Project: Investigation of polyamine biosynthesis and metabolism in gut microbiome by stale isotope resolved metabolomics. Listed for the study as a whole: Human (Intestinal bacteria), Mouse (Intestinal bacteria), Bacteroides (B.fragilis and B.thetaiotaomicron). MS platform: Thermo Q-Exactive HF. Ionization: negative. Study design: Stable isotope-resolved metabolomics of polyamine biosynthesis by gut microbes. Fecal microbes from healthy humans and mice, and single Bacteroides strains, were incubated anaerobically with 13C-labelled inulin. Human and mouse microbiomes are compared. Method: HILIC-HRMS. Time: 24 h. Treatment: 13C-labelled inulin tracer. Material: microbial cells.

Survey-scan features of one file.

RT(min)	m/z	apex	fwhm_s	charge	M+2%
4.27	173.0906	3.1e6	7	1	-
4.27	165.0384	1.4e6	15	-	-
4.27	162.0851	9.9e5	12	-	-
4.27	230.1121	9.7e5	11	1	-
4.27	161.0817	6.2e5	11	-	-
4.28	59.0118	1.6e6	5	-	-
4.30	61.9863	8.1e6	5	-	-
4.30	65.0124	4.4e6	8	-	-
4.30	91.0197	3.5e6	9	-	-
4.30	68.9936	3.0e6	6	-	-
4.30	92.0321	2.9e6	3	-	-
4.30	101.0584	2.8e6	13	-	-
4.30	159.0750	2.3e6	11	1	-
4.30	266.0870	1.4e6	8	-	-
4.30	229.0804	9.0e5	9	1	-
4.30	271.1038	8.9e5	9	-	-
4.30	162.0205	8.7e5	4	-	-
4.30	93.0323	7.9e5	12	-	-
4.30	100.9833	7.0e5	8	-	-
4.30	278.6328	4.6e5	12	-	-
4.34	134.0447	8.1e6	4	1	-
4.34	61.9863	7.8e6	4	-	-
4.34	128.0329	5.1e6	4	-	-
4.34	59.0118	3.4e6	4	-	-
4.37	65.0124	2.7e6	3	-	-
4.37	59.0118	2.7e6	3	-	-
4.37	260.1227	9.0e5	16	-	-
4.39	91.0197	2.3e6	3	-	-
4.40	89.0221	1.0e7	3	-	-
4.40	128.0328	7.6e6	2	-	-
4.40	134.0447	4.2e6	1	-	-
4.40	68.9936	2.9e6	2	-	-
4.40	101.0584	2.8e6	2	-	-
4.40	121.0271	7.0e5	7	1	-
4.43	61.0185	5.7e6	4	-	-
4.43	91.0197	2.2e6	3	-	-
4.43	101.0584	1.9e6	2	-	-
4.44	134.0447	4.2e6	2	-	-
4.44	129.0362	7.4e5	3	-	-
4.45	61.9863	4.8e6	2	-	-
4.47	61.9863	1.4e7	2	-	-
4.47	61.0185	1.0e7	1	-	-
4.47	59.0118	9.6e6	6	1	1
4.47	146.0434	9.0e6	19	-	-
4.47	134.0447	7.5e6	4	-	-
4.47	89.0221	4.8e6	1	-	-
4.47	65.0124	4.1e6	3	-	-
4.47	91.0197	3.3e6	6	1	2
4.47	68.9936	3.2e6	6	-	-
4.47	101.0584	2.7e6	5	1	-
4.47	227.0123	2.4e6	7	-	-
4.47	115.0740	2.0e6	14	1	4
4.47	165.0383	1.5e6	10	-	-
4.47	119.0325	1.4e6	3	-	-
4.47	165.0725	1.0e6	5	-	-
4.47	229.0190	7.8e5	8	-	-
4.47	308.1225	6.1e5	17	1	-
4.47	156.9609	5.0e5	8	-	-
4.49	59.0118	4.8e6	1	-	-
4.51	151.0375	2.0e6	4	-	-
4.51	59.0118	5.9e6	3	-	-
4.53	119.0325	1.4e6	6	-	-
4.56	59.0118	5.3e6	6	-	-
4.56	61.0185	5.2e6	5	-	-
4.56	65.0124	3.9e6	5	-	-
4.56	68.9936	2.1e6	2	-	-
4.56	91.0197	2.0e6	3	-	-
4.56	165.0725	1.2e6	5	-	-
4.60	130.0849	7.7e6	10	-	-
4.60	165.0383	1.6e6	25	-	-
4.61	92.9990	5.9e5	3	-	-
4.62	68.9936	3.0e6	7	-	-
4.62	94.9783	1.3e6	3	-	-
4.62	87.0428	8.0e5	17	-	-
4.62	73.0273	4.6e5	4	-	-
4.63	130.0849	1.2e7	10	-	-
4.63	91.0197	4.0e6	2	1	4
4.63	65.0124	3.8e6	3	-	-
4.63	101.0584	2.8e6	2	1	-
4.63	202.0695	2.4e6	9	1	-
4.63	119.0326	1.9e6	2	1	-
4.63	130.0121	1.8e6	4	1	9
4.63	189.0855	1.6e6	13	1	11
4.63	215.9769	1.4e6	11	-	-
4.63	116.0693	1.3e6	14	-	-
4.63	100.9833	9.2e5	2	-	-
4.63	150.0148	7.3e5	4	-	-
4.63	93.0322	7.1e5	41	-	-
4.63	128.0282	6.7e5	6	-	-
4.63	127.9940	6.6e5	3	-	-
4.63	166.9839	6.6e5	5	-	-
4.63	133.0497	6.1e5	3	-	-
4.63	166.9342	5.9e5	14	-	-
4.63	128.0290	5.8e5	1	-	-
4.63	147.0427	4.8e5	2	-	-
4.63	129.0362	3.4e6	7	-	-
4.65	101.0584	2.3e6	1	-	-
4.69	65.0124	3.4e6	5	-	-
4.69	101.0584	1.7e6	3	-	-
4.69	115.0740	1.2e6	2	-	-
4.70	92.9990	2.5e6	3	-	-
4.70	212.9966	2.0e6	17	1	-
4.70	155.0073	1.7e6	14	-	-
4.70	130.0121	1.3e6	4	-	-
4.70	199.0699	1.2e6	13	-	-
4.70	192.0640	4.7e5	13	-	-
4.72	91.0197	2.0e6	1	-	-
4.72	59.0118	1.8e6	2	-	-
4.75	130.0121	6.3e5	7	-	-
4.75	91.0197	2.1e6	3	-	-
4.75	115.0740	1.4e6	2	-	-
4.75	226.0934	9.1e5	16	-	-
4.79	61.9863	1.3e7	5	-	-
4.79	65.0124	3.0e6	4	-	-
4.79	167.9944	2.1e6	3	-	-
4.79	91.0197	2.0e6	1	-	-
4.79	59.0118	1.4e6	9	-	-
4.79	219.0961	7.5e5	18	1	-
4.79	185.0542	6.4e5	16	-	-
4.79	453.1952	5.6e5	16	1	-
4.81	111.0176	1.2e6	5	-	-
4.81	91.0197	1.2e6	1	-	-
4.83	101.0584	1.9e6	4	-	-
4.83	61.9944	9.3e5	4	-	-
4.85	167.9945	1.8e6	2	-	-
4.88	61.9863	1.0e7	2	-	-
4.88	130.0849	1.0e7	7	-	-
4.88	91.0197	3.0e6	2	-	-
4.88	68.9936	2.6e6	8	-	-
4.88	111.0176	2.4e6	5	1	-
4.88	101.0584	2.2e6	1	-	-
4.88	94.9783	1.0e6	6	-	-
4.88	62.9952	9.2e5	9	-	-
4.88	75.0065	8.6e5	4	-	-
4.88	83.0340	5.4e5	5	-	-
4.88	166.9854	5.2e5	6	-	-
4.90	61.9863	7.6e6	2	-	-
4.90	166.9838	5.6e5	10	-	-
4.91	167.9945	2.1e6	2	-	-
4.91	59.0118	8.3e5	1	-	-
4.91	61.9863	7.1e6	3	-	-
4.92	243.0597	2.7e6	9	1	5
4.92	131.0882	1.3e6	5	-	-
4.92	306.0552	1.0e6	10	-	-
4.92	248.0765	9.6e5	9	-	-
4.92	256.0914	9.0e5	13	1	-
4.94	146.0434	1.1e7	11	-	-
4.94	61.9863	6.6e6	2	-	-
4.94	65.0124	3.5e6	9	-	-
4.94	91.0197	2.9e6	4	-	-
4.94	111.0176	2.9e6	3	-	-
4.94	188.0295	2.6e6	13	-	-
4.94	175.9997	2.5e6	12	-	-
4.94	68.9936	2.5e6	2	-	-
4.94	101.0584	2.3e6	4	-	-
4.94	115.0740	1.8e6	11	-	-
4.94	165.0383	1.7e6	7	-	-
4.94	185.0194	1.6e6	13	1	-
4.94	116.0693	1.4e6	9	-	-
4.94	59.0118	1.1e6	9	-	-
4.94	87.0428	6.7e5	10	-	-
4.95	75.0067	5.8e5	2	-	-
4.96	61.9863	3.7e6	3	-	-
4.99	62.9952	4.8e5	2	-	-
5.01	61.9863	4.5e6	5	-	-
5.01	65.0124	3.7e6	6	-	-
5.01	91.0197	3.4e6	2	1	-
5.01	68.9936	2.8e6	4	-	-
5.01	101.0584	2.4e6	5	-	-
5.01	75.0065	2.0e6	2	-	-
5.01	115.0740	1.5e6	3	-	-
5.01	87.0428	7.8e5	12	-	-
5.01	305.6380	5.8e5	16	-	-
5.01	89.0221	5.4e5	9	-	-
5.01	91.0377	4.9e5	2	-	-
5.03	91.0198	2.0e6	1	-	-
5.04	91.0197	1.5e6	1	-	-
5.04	128.0329	2.0e6	2	-	-
5.04	165.0383	1.1e6	4	-	-
5.04	357.2476	8.1e5	11	-	-
5.06	101.0584	1.4e6	2	-	-
5.06	176.0449	6.3e6	17	-	-
5.06	65.0124	3.4e6	1	-	-
5.07	135.0287	4.6e6	11	1	1
5.07	167.9945	1.9e6	4	-	-
5.08	68.9936	1.6e6	2	-	-
5.10	75.0065	1.1e6	6	-	-
5.11	91.0197	1.9e6	5	-	-
5.13	68.9936	1.8e6	3	-	-
5.13	61.9863	2.7e6	4	-	-
5.13	165.0383	1.0e6	3	-	-
5.13	130.0797	4.7e5	4	-	-
5.14	215.0648	2.9e6	17	1	-
5.14	115.0740	1.3e6	7	-	-
5.14	237.0854	7.9e5	12	1	-
5.14	61.9863	1.9e6	2	-	-
5.17	65.0124	4.2e6	2	-	-
5.17	101.0584	2.7e6	7	-	-
5.17	61.9863	4.9e6	3	-	-
5.17	91.0197	4.2e6	3	-	-
